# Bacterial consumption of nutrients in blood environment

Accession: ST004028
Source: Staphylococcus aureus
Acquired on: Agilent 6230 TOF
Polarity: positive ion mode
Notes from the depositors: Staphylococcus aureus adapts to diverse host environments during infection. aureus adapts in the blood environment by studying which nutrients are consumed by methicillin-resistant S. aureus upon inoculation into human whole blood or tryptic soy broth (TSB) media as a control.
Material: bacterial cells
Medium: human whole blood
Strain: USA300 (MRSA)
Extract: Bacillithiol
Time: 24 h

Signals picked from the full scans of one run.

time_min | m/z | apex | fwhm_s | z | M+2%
0.79 | 148.100 | 1.1e5 | 46 | - | -
0.94 | 148.131 | 6.9e4 | 27 | - | -
0.96 | 405.251 | 6.1e4 | 7 | - | -
0.98 | 546.341 | 2.1e5 | 6 | - | -
0.98 | 547.356 | 1.8e5 | 7 | 1 | -
0.98 | 616.454 | 7.0e4 | 13 | - | -
0.99 | 391.290 | 6.3e6 | 8 | 1 | -
0.99 | 533.348 | 1.5e5 | 5 | 1 | -
0.99 | 269.105 | 1.2e5 | 6 | 1 | -
0.99 | 545.346 | 9.3e4 | 5 | - | -
0.99 | 718.352 | 5.9e4 | 9 | 1 | -
0.99 | 504.331 | 5.8e4 | 17 | - | -
1.01 | 331.197 | 7.3e5 | 6 | 1 | -
1.01 | 280.167 | 4.7e5 | 7 | - | -
1.01 | 429.377 | 2.8e5 | 7 | - | -
1.01 | 430.382 | 1.4e5 | 8 | 1 | -
1.01 | 637.314 | 7.0e4 | 4 | - | -
1.03 | 520.440 | 2.9e5 | 9 | 1 | 12
1.03 | 406.259 | 2.9e5 | 7 | 1 | -
1.03 | 563.430 | 1.1e5 | 6 | 1 | -
1.03 | 617.472 | 7.4e4 | 7 | 1 | -
1.03 | 299.262 | 6.5e4 | 9 | - | -
1.03 | 619.490 | 6.5e4 | 7 | 1 | -
1.03 | 489.354 | 5.6e4 | 6 | - | -
1.04 | 338.346 | 6.9e5 | 10 | 1 | -
1.04 | 393.296 | 3.1e5 | 7 | - | -
1.04 | 149.025 | 2.6e5 | 8 | 1 | -
1.04 | 413.272 | 2.5e5 | 10 | 1 | -
1.04 | 363.178 | 2.5e5 | 8 | - | -
1.04 | 454.298 | 2.3e5 | 8 | 1 | -
1.04 | 223.100 | 1.8e5 | 7 | - | -
1.04 | 295.230 | 1.4e5 | 7 | - | -
1.04 | 663.457 | 1.4e5 | 14 | 1 | 15
1.04 | 471.314 | 1.2e5 | 7 | 1 | -
1.04 | 429.247 | 1.1e5 | 7 | 1 | -
1.04 | 803.544 | 1.0e5 | 7 | 1 | -
1.04 | 303.237 | 9.0e4 | 7 | 1 | -
1.04 | 259.198 | 8.2e4 | 5 | - | -
1.04 | 473.327 | 6.9e4 | 8 | - | -
1.04 | 225.096 | 6.3e4 | 6 | - | -
1.04 | 305.253 | 6.0e4 | 7 | - | -
1.04 | 251.051 | 5.9e4 | 7 | - | -
1.04 | 281.253 | 5.8e4 | 8 | - | -
1.06 | 279.164 | 2.6e6 | 7 | - | -
1.06 | 105.042 | 1.1e6 | 29 | 1 | -
1.06 | 122.057 | 9.7e5 | 34 | - | -
1.06 | 64.016 | 6.5e5 | 34 | - | -
1.06 | 563.270 | 5.5e5 | 7 | 1 | 8
1.06 | 81.031 | 3.7e5 | 34 | - | -
1.06 | 199.176 | 2.1e5 | 9 | - | -
1.06 | 266.155 | 1.4e5 | 7 | - | -
1.06 | 492.330 | 1.3e5 | 7 | 1 | -
1.06 | 167.037 | 1.2e5 | 8 | - | -
1.06 | 283.272 | 1.1e5 | 7 | - | -
1.06 | 180.103 | 7.6e4 | 7 | - | -
1.06 | 281.173 | 7.4e4 | 7 | - | -
1.06 | 249.189 | 5.8e4 | 8 | - | -
1.06 | 394.210 | 5.7e4 | 5 | - | -
1.06 | 235.172 | 5.6e4 | 6 | - | -
1.08 | 250.123 | 2.4e6 | 7 | 1 | 2
1.08 | 249.119 | 5.7e4 | 7 | - | -
1.09 | 267.180 | 1.5e5 | 8 | - | -
1.09 | 209.188 | 1.4e5 | 6 | - | -
1.09 | 217.183 | 1.0e5 | 8 | - | -
1.09 | 505.410 | 9.6e4 | 6 | - | -
1.09 | 191.180 | 9.3e4 | 5 | - | -
1.09 | 227.201 | 7.0e4 | 6 | - | -
1.09 | 398.250 | 6.7e4 | 7 | - | -
1.09 | 205.197 | 5.7e4 | 8 | - | -
1.11 | 432.243 | 7.6e5 | 6 | 1 | 6
1.11 | 453.173 | 4.7e5 | 7 | 1 | 12
1.11 | 437.199 | 4.7e5 | 7 | 1 | 6
1.11 | 415.219 | 2.1e5 | 7 | 1 | -
1.11 | 336.328 | 1.0e5 | 7 | 1 | -
1.11 | 376.318 | 6.4e4 | 5 | - | -
1.11 | 354.339 | 6.2e4 | 9 | - | -
1.13 | 369.357 | 1.1e6 | 17 | 1 | 6
1.13 | 353.233 | 6.0e5 | 8 | 1 | -
1.13 | 544.367 | 2.9e5 | 5 | 1 | 11
1.13 | 404.213 | 2.2e5 | 7 | 1 | -
1.13 | 516.338 | 8.6e4 | 6 | 1 | -
1.13 | 326.309 | 6.2e4 | 7 | - | -
1.14 | 300.293 | 5.8e4 | 4 | - | -
1.16 | 315.139 | 1.9e5 | 6 | 1 | 58
1.16 | 286.149 | 1.5e5 | 8 | - | -
1.16 | 146.068 | 1.3e5 | 12 | - | -
1.16 | 480.217 | 1.1e5 | 8 | - | -
1.18 | 139.112 | 2.2e5 | 9 | 1 | -
1.18 | 197.156 | 7.5e4 | 7 | - | -
1.18 | 513.144 | 6.2e4 | 6 | - | -
1.18 | 202.148 | 5.7e4 | 7 | - | -
1.19 | 371.246 | 4.5e5 | 6 | 1 | 9
1.19 | 245.133 | 2.0e5 | 6 | - | -
1.19 | 339.122 | 1.3e5 | 6 | - | -
1.19 | 228.200 | 1.3e5 | 7 | - | -
1.19 | 322.082 | 9.4e4 | 8 | - | -
1.19 | 247.114 | 8.4e4 | 7 | - | -
1.19 | 333.152 | 7.6e4 | 7 | - | -
1.19 | 172.177 | 7.5e4 | 6 | - | -
1.19 | 244.195 | 7.3e4 | 8 | - | -
1.21 | 166.088 | 3.5e5 | 7 | - | -
1.21 | 361.145 | 2.4e5 | 7 | 1 | -
1.21 | 139.074 | 2.1e5 | 34 | 1 | -
1.21 | 208.100 | 1.9e5 | 7 | 1 | -
1.21 | 234.084 | 1.1e5 | 10 | - | -
1.21 | 450.325 | 1.0e5 | 7 | 1 | -
1.21 | 307.251 | 9.2e4 | 5 | - | -
1.21 | 344.067 | 6.9e4 | 9 | - | -
1.23 | 110.097 | 1.1e5 | 8 | - | -
1.23 | 57.070 | 6.9e4 | 45 | - | -
1.24 | 152.072 | 4.0e5 | 8 | 1 | -
1.24 | 127.112 | 1.7e5 | 10 | - | -
1.24 | 174.117 | 1.2e5 | 6 | - | -
1.24 | 109.101 | 1.2e5 | 9 | - | -
1.26 | 145.123 | 2.3e5 | 9 | - | -
1.26 | 183.087 | 1.2e5 | 7 | - | -
1.26 | 399.127 | 8.3e4 | 36 | - | -
1.26 | 456.110 | 6.6e4 | 6 | - | -
1.26 | 440.137 | 6.3e4 | 6 | - | -
1.28 | 212.096 | 2.6e5 | 5 | - | -
1.28 | 160.098 | 1.7e5 | 7 | - | -
1.28 | 163.087 | 1.5e5 | 21 | 1 | -
1.28 | 192.071 | 1.2e5 | 7 | - | -
1.28 | 146.073 | 1.1e5 | 18 | - | -
1.28 | 249.059 | 9.4e4 | 10 | - | -
1.28 | 139.118 | 8.2e4 | 8 | - | -
1.28 | 175.113 | 6.6e4 | 6 | - | -
1.28 | 177.149 | 5.8e4 | 40 | - | -
1.29 | 287.105 | 6.8e5 | 7 | 1 | -
1.29 | 122.094 | 6.6e5 | 45 | - | -
1.29 | 303.079 | 6.1e5 | 8 | 1 | -
1.29 | 265.123 | 2.7e5 | 7 | - | -
1.29 | 163.132 | 1.3e5 | 8 | - | -
1.29 | 180.104 | 1.0e5 | 12 | - | -
1.29 | 196.100 | 9.3e4 | 8 | - | -
1.29 | 131.106 | 8.8e4 | 54 | - | -
1.29 | 148.127 | 8.0e4 | 30 | - | -
1.29 | 328.132 | 8.0e4 | 6 | - | -
1.31 | 117.091 | 7.4e6 | 56 | - | -
1.31 | 105.090 | 8.1e5 | 55 | - | -
1.31 | 88.076 | 7.0e5 | 56 | - | -
1.31 | 295.292 | 5.7e5 | 13 | 1 | 35
1.31 | 75.044 | 3.6e5 | 56 | 1 | -
1.31 | 113.096 | 2.9e5 | 9 | - | -
1.31 | 160.134 | 2.5e5 | 43 | - | -
1.31 | 133.088 | 2.4e5 | 56 | - | -
1.31 | 143.119 | 2.3e5 | 55 | - | -
1.31 | 385.224 | 1.6e5 | 9 | 1 | -
1.31 | 792.606 | 1.5e5 | 23 | 1 | -
1.31 | 149.086 | 1.5e5 | 6 | - | -
1.31 | 394.274 | 1.3e5 | 6 | - | -
1.31 | 229.144 | 1.1e5 | 6 | - | -
1.31 | 133.119 | 1.1e5 | 22 | - | -
1.31 | 132.097 | 8.1e4 | 4 | - | -
1.31 | 103.093 | 7.0e4 | 54 | - | -
1.31 | 204.094 | 6.2e4 | 10 | - | -
1.31 | 173.093 | 6.0e4 | 6 | - | -
1.31 | 401.200 | 5.8e4 | 8 | 1 | -
1.33 | 111.117 | 1.5e6 | 13 | 1 | -
1.33 | 129.126 | 8.2e5 | 11 | - | -
1.33 | 220.121 | 5.3e5 | 13 | 1 | -
1.33 | 170.156 | 4.1e5 | 7 | - | -
1.33 | 187.172 | 2.1e5 | 13 | - | -
1.33 | 69.070 | 1.9e5 | 14 | - | -
1.33 | 132.067 | 1.7e5 | 12 | - | -
1.33 | 146.118 | 1.5e5 | 54 | - | -
1.33 | 207.162 | 7.7e4 | 9 | - | -
1.33 | 55.053 | 6.8e4 | 20 | - | -
1.34 | 483.357 | 1.8e5 | 15 | 1 | 9
1.34 | 537.398 | 1.5e5 | 10 | - | -
1.34 | 242.104 | 1.3e5 | 8 | - | -
1.34 | 553.375 | 8.5e4 | 11 | 1 | 21
1.34 | 541.398 | 7.6e4 | 8 | 1 | -
1.36 | 79.990 | 5.0e5 | 29 | 1 | 8
1.36 | 425.316 | 3.0e5 | 14 | 1 | 5
1.36 | 245.132 | 1.6e5 | 15 | - | -
1.36 | 138.033 | 1.2e5 | 19 | - | -
1.36 | 500.383 | 6.8e4 | 14 | - | -
1.38 | 97.005 | 3.1e5 | 29 | 1 | 7
1.38 | 190.109 | 1.2e5 | 18 | - | -
1.38 | 121.016 | 1.0e5 | 29 | - | -
1.39 | 251.189 | 3.5e5 | 13 | - | -
1.39 | 309.232 | 2.7e5 | 14 | - | -
1.41 | 690.113 | 7.3e5 | 9 | 1 | 47
1.41 | 674.139 | 4.5e5 | 7 | 1 | 41
1.41 | 229.111 | 1.2e5 | 6 | - | -
1.41 | 149.082 | 1.1e5 | 5 | - | -
1.41 | 767.192 | 7.1e4 | 8 | - | -
1.43 | 215.129 | 1.6e5 | 7 | 1 | -
1.43 | 669.183 | 1.5e5 | 9 | 1 | 42
1.43 | 193.147 | 1.0e5 | 6 | - | -
1.43 | 149.115 | 6.2e4 | 4 | - | -
1.44 | 135.103 | 8.7e4 | 17 | - | -
1.46 | 127.050 | 8.8e4 | 13 | - | -
1.46 | 538.348 | 5.7e4 | 7 | 1 | -
1.49 | 84.081 | 6.6e5 | 56 | - | -
1.49 | 178.126 | 1.1e5 | 26 | - | -
1.49 | 563.380 | 1.0e5 | 15 | 1 | -
1.49 | 812.299 | 5.6e4 | 12 | 1 | 24
1.51 | 447.298 | 7.1e5 | 6 | 1 | 5
